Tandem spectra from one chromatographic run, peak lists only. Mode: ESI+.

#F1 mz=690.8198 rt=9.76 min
99.0849 43
115.0793 28
117.0941 55
157.1245 40
175.1362 43
389.2523 47
405.2456 33
409.2679 29
433.2778 31
438.2899 43
446.2874 37
447.2935 52
463.2877 38
475.3083 37
504.3282 41
505.3361 64
563.3765 55
579.3735 33
621.4199 53
637.4125 37
679.4612 54
687.4648 81
687.7994 78
688.1341 56
688.4664 83
688.7184 100
688.9680 86
689.2213 50

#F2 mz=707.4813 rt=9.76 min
99.0851 3
117.0943 6
175.1358 4
186.1265 3
233.1768 3
380.2469 3
381.2385 4
389.2519 6
391.2318 4
409.2675 6
410.2577 4
438.2886 5
439.2796 6
447.2949 7
449.2730 3
467.3090 4
468.2999 5
496.3318 3
497.3217 7
505.3354 5
526.3436 5
563.3774 6
584.3865 3
621.4202 6
623.3968 3
679.4611 6
681.4421 4
707.4812 100

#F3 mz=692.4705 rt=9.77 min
99.0845 3
117.0947 4
157.1251 2
175.1363 3
371.2406 2
388.2451 3
389.2509 4
405.2465 4
409.2682 3
417.2664 4
438.2879 3
446.2880 5
447.2924 5
463.2897 3
467.3108 3
475.3069 4
496.3314 2
504.3279 3
505.3349 5
533.3467 3
563.3756 4
579.3702 2
621.4184 5
637.4130 3
679.4623 4
688.9678 3
689.2217 2
692.4703 100

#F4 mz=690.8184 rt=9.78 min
117.0949 83
157.1251 38
175.1354 68
388.2437 52
389.2515 75
405.2466 55
409.2680 39
417.2649 48
438.2884 51
446.2865 56
447.2925 90
463.2874 43
475.3101 52
504.3292 43
505.3349 92
521.3314 52
563.3763 76
579.3729 47
621.4172 76
637.4158 59
679.4611 79
687.4620 74
687.7957 79
688.1354 44
688.4672 89
688.7152 100
688.9656 93
689.2189 51

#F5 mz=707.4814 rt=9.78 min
117.0946 6
175.1357 4
313.2001 4
352.2161 3
380.2487 4
381.2390 4
389.2525 6
391.2307 5
409.2688 4
410.2570 6
438.2901 5
438.7899 4
439.2793 6
439.7792 3
447.2935 8
449.2747 4
467.3098 4
468.3001 7
497.3229 6
505.3351 7
526.3414 6
555.3630 5
563.3760 6
621.4167 6
623.4014 3
679.4598 6
681.4435 5
707.4806 100

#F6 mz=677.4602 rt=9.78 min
117.0946 5
157.1256 3
175.1354 4
233.1766 3
366.2348 3
380.2460 3
389.2540 6
395.2511 3
419.2626 4
424.2732 4
438.2896 5
447.2928 8
453.2960 4
467.3097 4
477.3045 4
482.3160 4
496.3331 4
505.3345 6
511.3375 3
563.3763 5
593.3867 4
621.4191 5
651.4319 5
674.9429 5
675.1976 9
675.4485 7
675.6990 4
677.4605 100

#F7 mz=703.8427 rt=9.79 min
117.0950 97
175.1363 82
380.2473 55
381.2379 49
389.2506 51
391.2320 49
409.2683 55
410.2603 57
438.2897 49
439.2789 68
447.2926 93
467.3084 62
468.3007 76
497.3222 68
505.3343 90
507.3171 52
526.3438 48
563.3773 76
565.3580 52
621.4171 66
623.4000 52
677.7934 82
678.1301 74
679.4606 92
681.4383 64
701.4658 97
701.8019 100
702.1357 87

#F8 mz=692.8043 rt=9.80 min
99.0847 3
117.0946 6
175.1356 4
347.2057 4
359.2240 3
380.2470 5
388.2441 5
389.2514 7
405.2477 5
409.2684 5
417.2669 6
438.2903 6
446.2865 7
447.2921 8
463.2854 4
467.3094 5
475.3072 6
475.8087 3
504.3292 6
504.8311 3
505.3341 8
521.3298 3
533.3508 4
563.3768 6
621.4197 7
637.4104 4
679.4584 6
692.8042 100

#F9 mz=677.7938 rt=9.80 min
117.0941 5
175.1354 4
361.2184 3
380.2482 3
389.2526 5
395.2534 4
409.2673 4
419.2617 5
424.2727 4
438.2889 6
447.2950 5
453.2932 4
453.7941 3
467.3109 3
477.3033 4
482.3166 4
482.8169 3
505.3351 5
535.3411 3
563.3766 4
593.3870 3
621.4156 5
651.4299 4
674.9432 3
675.1945 4
675.4442 5
675.6950 3
677.7947 100

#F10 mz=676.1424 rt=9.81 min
117.0946 73
157.1251 34
175.1356 51
233.1763 39
361.2207 44
380.2455 32
389.2519 67
395.2521 52
409.2670 43
419.2623 60
424.2738 47
424.7750 37
438.2907 55
447.2945 100
453.2959 46
467.3091 37
477.3006 52
482.3153 49
505.3334 79
511.3328 48
535.3433 48
563.3769 62
593.3870 57
621.4188 67
651.4293 61
672.7887 40
673.1238 71
673.4537 52

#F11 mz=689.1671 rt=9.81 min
117.0948 100
175.1358 69
233.1771 45
313.1988 47
380.2473 54
388.2446 51
389.2512 74
405.2464 53
409.2686 69
417.2663 73
438.2893 63
446.2850 73
447.2924 99
463.2889 50
467.3107 50
475.3082 62
496.3309 40
504.3258 49
505.3363 76
521.3287 45
563.3746 85
579.3713 42
621.4194 69
637.4128 44
679.4615 90
686.7910 90
687.1246 97
687.4619 98

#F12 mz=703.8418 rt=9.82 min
117.0941 56
157.1254 26
175.1354 38
389.2516 38
391.2325 27
409.2678 31
410.2568 35
438.2912 35
439.2784 46
447.2935 50
467.3078 26
468.3020 39
497.3229 27
505.3315 46
526.3403 25
563.3779 40
565.3544 27
621.4190 48
623.3969 29
677.4575 52
677.7952 92
678.1288 100
678.4626 44
679.4583 40
681.4402 29
701.4673 40
701.7966 36
702.1381 35

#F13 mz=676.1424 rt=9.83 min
99.0844 39
117.0953 100
157.1247 41
175.1361 60
233.1766 36
361.2231 41
380.2477 49
389.2519 68
395.2540 35
409.2690 49
419.2621 57
424.2736 51
438.2885 57
447.2927 91
453.2931 54
467.3096 54
477.3021 70
482.3179 46
482.8177 35
505.3347 85
511.3381 39
535.3442 42
563.3761 76
593.3882 58
621.4192 74
622.4182 35
651.4297 70
673.1235 39

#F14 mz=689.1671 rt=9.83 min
99.0847 36
117.0944 75
175.1351 56
233.1785 37
347.2065 37
388.2451 36
389.2518 73
405.2466 40
409.2677 47
417.2664 51
438.2880 48
446.2864 67
447.2925 100
463.2871 43
467.3101 51
475.3083 61
496.3328 44
504.3275 49
505.3343 73
563.3759 56
579.3691 41
621.4162 67
637.4148 44
663.4513 36
679.4600 78
686.7931 76
687.1257 91
687.4583 80

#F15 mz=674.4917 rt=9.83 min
117.0942 94
157.1255 48
175.1360 64
233.1768 58
313.2006 48
361.2218 66
366.2323 41
380.2482 52
389.2528 89
395.2522 68
409.2674 76
419.2619 79
424.2730 77
438.2868 64
447.2949 99
453.2942 70
467.3095 65
477.3011 72
482.3136 63
496.3306 43
505.3356 100
511.3384 70
535.3456 66
540.3571 48
563.3770 77
593.3892 47
621.4191 89
651.4291 75

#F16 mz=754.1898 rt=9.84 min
87.0493 25
99.0846 46
115.0781 33
117.0942 88
133.0906 31
157.1258 58
175.1354 95
177.1161 27
186.1265 26
233.1760 34
380.2447 25
389.2482 26
396.2435 28
447.2917 41
453.2918 25
496.3371 28
505.3330 32
541.3446 33
563.3743 32
621.4156 34
679.4570 36
711.4515 29
737.4980 35
739.4838 26
750.5056 60
750.8358 100
751.1703 63
751.5016 35

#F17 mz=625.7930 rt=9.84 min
117.0949 46
175.1357 29
186.1258 24
233.1769 26
313.1990 31
331.2081 33
351.2259 31
371.2420 21
380.2487 57
380.7488 21
389.2503 73
409.2689 59
409.7679 22
429.2810 20
438.2886 70
447.2938 100
448.2934 22
467.3103 44
467.8122 21
496.3330 39
505.3341 77
506.3379 22
525.3539 24
525.8531 19
563.3793 64
564.3755 21
621.4181 77
622.4203 27

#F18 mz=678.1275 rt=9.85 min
117.0950 5
175.1366 3
351.2264 3
361.2195 4
380.2461 6
389.2505 6
395.2520 5
409.2659 7
419.2625 6
424.2719 7
438.2875 6
447.2920 8
453.2948 6
453.7955 4
467.3098 6
477.3048 5
482.3132 6
482.8169 3
496.3314 4
505.3325 6
511.3336 4
535.3451 4
563.3768 6
569.3761 3
593.3845 5
621.4167 6
651.4259 6
678.1277 100

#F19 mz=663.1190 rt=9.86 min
117.0941 5
175.1353 4
313.1977 3
351.2280 3
373.2367 4
375.2345 3
380.2447 3
389.2529 5
402.2623 5
409.2681 3
431.2800 5
433.2785 5
438.2901 5
447.2933 7
460.3005 4
467.3102 3
489.3193 5
489.8204 2
491.3192 5
496.3285 3
505.3334 5
518.3448 3
549.3621 4
563.3774 5
607.4031 3
621.4188 5
663.1182 100

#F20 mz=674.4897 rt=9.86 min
99.0840 39
117.0939 87
175.1352 61
361.2196 40
371.2396 37
380.2472 40
389.2503 77
395.2493 52
409.2675 68
419.2598 61
424.2730 67
438.2881 56
447.2928 100
453.2916 80
453.7948 40
467.3075 58
477.3023 59
482.3159 74
496.3289 47
505.3340 92
511.3349 58
535.3465 47
540.3560 47
563.3754 72
593.3854 61
621.4176 74
651.4281 62
665.4440 34

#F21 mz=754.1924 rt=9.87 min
87.0478 32
99.0840 45
117.0944 85
133.0891 32
157.1252 50
175.1357 100
177.1156 31
233.1753 48
380.2466 31
389.2521 48
396.2406 29
409.2668 36
425.2621 40
438.2903 36
447.2936 54
454.2823 31
479.2828 31
496.3303 31
505.3348 48
563.3763 40
621.4160 51
679.4601 42
711.4482 36
737.5014 40
750.4980 33
750.8315 51
751.1702 52
751.5038 29

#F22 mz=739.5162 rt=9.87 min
99.0846 26
115.0792 25
117.0941 54
133.0892 24
157.1247 35
175.1349 49
233.1773 26
389.2527 22
403.2496 27
432.2721 21
433.2771 20
438.2881 21
447.2909 24
461.2919 20
490.3108 28
505.3319 20
519.3333 22
563.3734 23
621.4155 25
651.4311 21
679.4569 27
725.4666 19
735.8235 33
736.1597 54
736.2451 30
736.4940 100
736.8294 22
737.4976 34

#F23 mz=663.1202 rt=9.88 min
99.0844 2
117.0950 6
175.1352 4
186.1269 2
233.1781 2
373.2378 4
375.2372 4
380.2469 3
389.2527 5
402.2619 4
409.2687 4
431.2832 5
433.2789 5
438.2906 4
447.2921 6
460.3033 4
460.8054 3
467.3083 3
489.3214 3
491.3196 3
496.3310 3
505.3354 5
518.3429 3
549.3632 3
563.3794 5
607.4033 4
621.4189 6
663.1201 100

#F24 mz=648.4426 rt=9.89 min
117.0946 7
175.1364 5
233.1784 3
313.2001 3
331.2094 4
351.2273 3
371.2437 3
380.2486 5
380.7520 3
389.2527 9
409.2693 7
409.7687 3
438.2888 8
438.7906 4
447.2924 12
448.2982 3
467.3130 7
467.8127 4
496.3330 6
496.8338 4
505.3346 8
525.3533 5
563.3768 8
621.4198 9
622.4234 3
628.7612 4
629.0969 4
648.4448 100

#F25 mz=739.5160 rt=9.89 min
99.0842 38
115.0793 33
117.0951 84
157.1253 42
175.1362 80
233.1771 34
389.2522 40
403.2505 33
409.2689 37
432.2730 38
433.2791 32
447.2944 46
461.2953 52
490.3134 41
505.3384 64
519.3350 34
548.3528 38
563.3772 41
577.3757 34
621.4193 47
679.4622 42
725.4694 38
735.8242 39
736.1611 84
736.2499 37
736.4944 100
736.8323 34
737.5027 79

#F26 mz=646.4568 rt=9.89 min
117.0949 36
175.1367 29
233.1780 22
313.2003 22
331.2106 24
351.2285 18
371.2417 17
380.2472 33
389.2530 67
409.2703 47
409.7715 21
438.2914 46
438.7921 21
447.2934 81
467.3109 43
467.8141 22
496.3330 27
505.3357 70
506.3383 17
525.3569 20
563.3750 54
564.3820 18
621.4196 47
622.4228 21
643.4388 97
643.7735 100
644.1072 79
644.4437 34

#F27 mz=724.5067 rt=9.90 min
87.0484 24
99.0843 37
115.0786 25
117.0950 60
157.1247 29
175.1370 47
233.1772 32
389.2537 27
409.2674 31
410.2616 22
419.2633 28
438.2874 24
439.2822 25
447.2939 37
449.2721 29
453.2994 21
497.3218 25
505.3344 39
563.3750 28
621.4173 32
679.4637 30
681.4412 25
720.8118 21
721.1499 60
721.4879 100
721.8235 85
722.1568 49
722.4851 33

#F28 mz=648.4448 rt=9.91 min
117.0944 6
175.1361 4
186.1277 3
233.1780 3
313.2006 5
331.2130 3
371.2406 3
380.2474 5
389.2531 9
409.2683 8
409.7693 3
438.2910 8
438.7924 3
447.2936 10
448.2982 3
467.3103 7
467.8147 3
496.3303 5
496.8330 3
505.3357 9
506.3375 2
525.3515 4
554.3727 3
563.3773 9
564.3788 3
621.4183 9
622.4238 3
648.4442 100

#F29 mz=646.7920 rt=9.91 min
115.0792 25
117.0945 49
175.1360 44
186.1271 31
233.1778 27
351.2289 26
371.2411 30
380.2478 41
389.2522 82
409.2689 71
409.7719 27
438.2882 55
438.7903 25
447.2927 100
448.2972 28
467.3096 60
467.8148 27
496.3311 43
505.3360 94
525.3515 29
554.3740 26
563.3760 81
621.4207 95
622.4220 29
643.4397 47
643.7731 73
644.1064 33
644.4399 28

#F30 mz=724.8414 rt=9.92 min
87.0490 29
99.0849 38
115.0797 27
117.0947 100
157.1253 46
175.1359 76
233.1777 34
389.2528 48
391.2324 30
409.2672 32
410.2606 36
439.2821 44
447.2925 57
449.2730 33
468.3006 42
497.3230 47
505.3349 45
563.3779 43
565.3580 28
621.4191 43
623.3961 35
679.4619 45
681.4442 37
721.1539 41
721.4858 94
721.8199 69
722.1577 40
722.4835 33

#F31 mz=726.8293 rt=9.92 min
99.0843 5
117.0950 8
157.1247 4
175.1359 6
389.2522 4
391.2311 4
409.2686 5
410.2575 5
438.2894 6
439.2802 7
446.2874 4
447.2932 7
449.2718 4
460.3018 4
467.3110 6
468.3016 6
468.8049 4
496.3297 4
497.3214 5
505.3356 5
526.3436 5
555.3605 4
563.3762 5
621.4202 6
679.4616 5
681.4398 4
725.2394 4
726.8285 100

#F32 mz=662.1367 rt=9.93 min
115.0795 32
117.0949 72
157.1249 30
175.1358 56
186.1279 30
233.1759 28
351.2272 29
373.2412 40
375.2358 59
380.2458 48
389.2535 80
402.2620 48
409.2662 49
431.2829 62
433.2789 76
438.2897 49
447.2929 100
460.3044 66
467.3114 46
489.3227 51
491.3214 67
496.3310 45
505.3358 78
518.3445 41
549.3613 66
563.3771 72
607.4037 62
621.4197 86

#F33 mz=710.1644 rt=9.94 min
87.0483 36
99.0840 42
117.0944 87
175.1358 58
233.1770 41
389.2520 44
405.2452 38
409.2680 33
417.2658 35
431.2803 28
438.2883 36
446.2872 41
447.2926 59
463.2900 32
475.3064 35
496.3278 35
504.3258 39
505.3307 59
521.3295 33
533.3470 31
563.3762 42
621.4184 55
637.4103 39
679.4605 46
695.4526 41
706.8087 91
707.1463 100
707.4769 74

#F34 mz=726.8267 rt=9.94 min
99.0838 4
117.0950 8
157.1243 4
175.1367 4
381.2361 4
389.2516 5
391.2304 5
409.2686 5
410.2590 5
438.2857 6
439.2802 6
447.2918 6
449.2732 4
467.3093 5
468.3005 8
468.8018 4
496.3293 4
497.3224 6
497.8238 4
505.3338 6
526.3410 5
563.3765 5
584.3849 4
621.4141 6
679.4572 5
681.4400 4
725.2397 5
726.8266 100

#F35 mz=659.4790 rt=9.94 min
117.0946 79
175.1358 57
373.2387 51
375.2390 49
380.2460 49
389.2526 64
402.2614 58
409.2687 59
431.2804 62
433.2780 81
438.2893 50
447.2923 100
460.3005 53
467.3106 45
489.3223 55
491.3189 67
496.3301 34
505.3340 69
518.3458 41
547.3613 35
549.3600 56
563.3747 70
607.4004 67
621.4174 77
622.4222 36
656.4346 36
656.6861 60
656.9348 43

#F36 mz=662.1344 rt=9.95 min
117.0946 74
157.1250 32
175.1358 58
233.1771 38
371.2394 35
373.2385 34
375.2344 51
380.2484 51
389.2510 80
402.2599 65
409.2673 61
431.2807 61
433.2769 86
438.2879 68
447.2922 100
460.3019 79
467.3109 49
489.3215 56
489.8260 35
491.3183 73
496.3336 34
505.3321 78
518.3438 32
547.3613 34
549.3590 67
563.3752 81
607.4017 69
621.4176 83

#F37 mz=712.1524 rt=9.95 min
99.0847 4
117.0943 6
175.1341 5
380.2454 5
388.2453 6
389.2520 6
405.2451 4
409.2698 5
417.2638 5
424.2724 4
438.2881 5
446.2873 8
447.2924 8
463.2869 4
467.3094 4
475.3074 7
504.3282 6
505.3351 7
525.3532 4
533.3491 5
562.3710 4
563.3756 6
621.4180 6
637.4113 5
679.4595 6
695.4545 5
710.4833 4
712.1516 100

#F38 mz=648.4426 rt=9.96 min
117.0951 5
175.1358 4
186.1268 3
313.1993 2
331.2108 3
351.2260 3
371.2403 3
380.2475 6
389.2519 8
409.2677 8
409.7699 3
438.2891 8
438.7898 3
447.2923 10
448.2955 3
467.3090 6
467.8109 3
496.3300 5
496.8310 2
505.3341 8
506.3379 3
525.3490 3
554.3708 2
563.3768 7
564.3807 3
621.4177 8
622.4197 3
648.4431 100

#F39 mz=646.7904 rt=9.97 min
117.0944 48
175.1360 37
186.1270 23
233.1760 24
313.1997 29
331.2097 22
351.2249 23
371.2422 24
380.2473 47
389.2511 68
409.2675 44
409.7704 23
438.2885 59
438.7910 30
447.2932 100
448.2957 31
467.3097 51
467.8127 29
496.3302 37
496.8319 20
505.3347 81
506.3404 23
525.3533 27
554.3704 20
563.3760 79
564.3796 24
621.4180 76
622.4203 24

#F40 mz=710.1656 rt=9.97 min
99.0838 42
117.0944 88
157.1252 53
175.1351 78
233.1763 44
388.2434 52
389.2504 68
405.2453 48
409.2676 44
417.2665 52
438.2889 46
446.2865 48
447.2923 100
463.2868 42
475.3058 43
504.3262 54
505.3338 88
533.3483 42
562.3696 44
563.3742 87
579.3704 52
621.4175 68
637.4142 63
679.4586 72
695.4562 70
706.8087 46
707.1404 60
707.4781 42

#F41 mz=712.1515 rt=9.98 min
117.0946 7
157.1257 4
175.1365 4
359.2230 4
380.2476 4
388.2436 6
389.2522 6
405.2474 5
409.2674 6
417.2640 6
438.2896 6
446.2865 8
447.2921 8
463.2884 4
467.3102 5
475.3059 7
496.3299 6
504.3293 6
505.3331 8
521.3282 4
533.3475 4
562.3655 5
563.3766 6
621.4149 6
637.4116 4
679.4619 6
695.4537 4
712.1521 100

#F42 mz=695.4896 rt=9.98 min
117.0948 69
157.1242 26
175.1356 54
233.1770 34
361.2214 27
380.2478 29
389.2505 45
409.2688 32
419.2613 42
424.2714 32
438.2881 36
447.2947 50
453.2947 37
477.3017 41
482.3149 41
496.3298 26
505.3337 47
511.3348 27
535.3472 31
563.3760 45
593.3868 39
621.4160 40
651.4297 42
679.4611 46
692.1368 46
692.4693 100
692.8015 58
693.1359 30

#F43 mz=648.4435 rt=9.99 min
117.0951 5
157.1077 2
175.1356 3
186.1278 2
313.2012 4
331.2111 3
351.2266 3
371.2427 3
380.2484 5
389.2527 7
409.2683 7
409.7698 3
438.2891 7
438.7916 4
447.2934 10
448.2976 3
467.3116 6
467.8130 3
496.3321 5
496.8326 3
505.3349 9
525.3526 4
554.3734 3
563.3778 7
564.3801 2
621.4196 8
622.4224 3
648.4437 100

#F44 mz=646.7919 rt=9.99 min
117.0949 45
157.1254 20
175.1361 38
186.1273 23
233.1773 23
313.2013 28
331.2106 24
351.2261 19
371.2418 22
380.2477 40
389.2533 71
409.2688 49
409.7698 28
438.2895 49
438.7914 33
447.2930 100
448.2973 24
467.3116 46
467.8118 24
496.3308 41
496.8315 23
505.3344 80
506.3378 25
525.3525 29
563.3768 70
564.3801 24
621.4203 82
622.4218 27

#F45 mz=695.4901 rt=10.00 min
115.0796 42
117.0947 100
157.1257 44
175.1358 76
186.1280 41
233.1777 45
389.2529 61
395.2516 57
409.2678 49
419.2625 74
424.2720 52
438.2896 57
447.2952 74
453.2956 52
467.3120 51
477.3051 67
482.3152 59
505.3342 75
511.3350 49
535.3469 63
540.3571 36
563.3779 83
593.3870 57
621.4189 75
651.4268 60
679.4590 68
692.1377 59
692.4717 90

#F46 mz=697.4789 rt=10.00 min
117.0949 8
157.1250 5
175.1361 7
361.2191 4
366.2321 4
380.2473 5
389.2506 8
395.2526 7
409.2694 7
419.2643 7
424.2749 8
438.2902 7
447.2937 8
453.2952 9
467.3109 8
477.3042 5
482.3168 6
482.8174 5
496.3335 5
505.3346 6
511.3378 7
540.3599 4
563.3789 8
593.3860 4
621.4197 7
651.4318 6
679.4614 8
697.4769 100

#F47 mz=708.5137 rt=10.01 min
99.0851 46
117.0947 100
175.1365 86
233.1761 45
313.1997 45
380.2477 57
388.2435 53
389.2525 68
405.2473 65
409.2687 87
417.2671 61
438.2881 52
446.2868 67
447.2945 81
463.2888 59
467.3091 47
475.3063 73
504.3287 68
505.3348 80
533.3497 57
563.3790 66
621.4191 72
637.4135 58
679.4606 86
695.4528 67
706.1379 63
706.4772 65
706.8110 60

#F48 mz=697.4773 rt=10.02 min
117.0950 9
175.1358 5
313.2025 4
361.2215 5
380.2481 5
389.2527 8
395.2534 7
409.2687 7
419.2618 6
424.2735 7
424.7748 4
438.2906 6
447.2939 9
453.2933 8
467.3107 6
477.3035 5
482.3160 8
496.3306 6
505.3351 7
511.3377 5
535.3467 4
540.3572 5
563.3771 6
593.3889 4
621.4195 7
651.4305 5
679.4612 8
697.4775 100

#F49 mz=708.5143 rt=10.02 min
117.0950 100
157.1254 43
175.1352 75
233.1768 49
380.2476 43
388.2449 51
389.2513 61
405.2455 58
409.2693 72
417.2664 62
438.2911 55
446.2858 77
447.2947 95
463.2909 44
467.3117 42
475.3068 68
504.3282 58
505.3342 78
521.3303 47
533.3492 42
563.3799 64
579.3715 44
621.4180 84
679.4608 80
695.4560 65
706.1391 55
706.4741 67
706.8101 46

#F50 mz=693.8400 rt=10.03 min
117.0951 98
175.1359 77
233.1780 50
361.2225 53
366.2328 45
380.2483 57
389.2513 62
395.2505 57
409.2700 66
419.2631 89
424.2766 64
438.2887 67
447.2940 100
453.2930 64
467.3142 51
477.3043 51
482.3149 78
496.3338 48
505.3358 84
511.3357 54
525.3525 42
535.3473 53
563.3781 76
593.3895 46
621.4196 75
651.4318 60
679.4612 83
692.1398 42

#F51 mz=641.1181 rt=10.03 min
87.0490 17
99.0850 24
115.0790 21
117.0946 59
157.1072 26
157.1218 20
175.1355 50
233.1769 33
313.2000 26
331.2126 30
351.2291 15
371.2419 26
380.2481 30
389.2536 66
409.2690 43
429.2816 18
438.2892 47
438.7896 17
447.2940 100
448.2970 23
467.3131 43
467.8137 17
496.3315 29
505.3360 93
506.3396 23
563.3770 75
621.4191 63
622.4238 15

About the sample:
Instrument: impact
Preparation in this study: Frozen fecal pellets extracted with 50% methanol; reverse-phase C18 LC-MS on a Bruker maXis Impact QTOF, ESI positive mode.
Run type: pooled QC
Method: LC-MS C18 positive ESI, maXis Impact
Repository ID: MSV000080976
